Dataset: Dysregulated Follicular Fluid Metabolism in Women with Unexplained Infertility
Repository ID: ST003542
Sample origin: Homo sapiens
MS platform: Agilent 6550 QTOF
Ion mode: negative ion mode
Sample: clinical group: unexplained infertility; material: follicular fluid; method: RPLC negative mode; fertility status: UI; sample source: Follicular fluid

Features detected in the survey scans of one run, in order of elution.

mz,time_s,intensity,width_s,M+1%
296.9910,979,3.9e3,277,-
566.9976,979,3.2e3,141,-
665.0043,979,2.9e3,197,-
596.9999,979,2.9e3,140,-
260.7794,979,2.6e3,26,-
256.9892,979,2.5e3,7,-
721.0037,980,2.6e3,24,-
556.9977,981,3.3e3,151,-
570.9985,984,3.2e3,279,-
446.9941,984,3.2e3,64,-
526.9983,984,3.0e3,42,-
629.0013,984,2.9e3,274,-
701.0040,984,2.7e3,296,-
670.9990,984,2.5e3,176,-
316.9851,987,5.2e3,262,-
372.9921,987,4.8e3,266,-
374.9894,987,4.7e3,222,-
398.9916,987,4.4e3,280,-
452.9925,987,3.7e3,276,-
420.9940,987,3.7e3,281,-
500.9956,987,3.5e3,286,-
568.9989,987,3.4e3,273,-
506.9945,987,3.4e3,84,-
604.9983,987,3.2e3,279,-
560.9986,987,3.0e3,75,-
621.0010,987,2.9e3,215,-
637.0002,987,2.9e3,297,-
655.0016,987,2.8e3,93,-
689.0037,987,2.7e3,82,-
242.9830,990,8.9e3,247,-
180.9864,990,8.8e3,241,-
116.9928,990,7.8e3,261,-
254.9838,990,7.0e3,256,-
216.9862,990,6.4e3,260,-
228.9874,990,5.4e3,260,-
356.9897,990,5.3e3,269,-
298.9901,990,5.2e3,263,-
368.9902,990,5.2e3,250,-
282.9835,990,5.1e3,267,-
324.9889,990,4.9e3,261,-
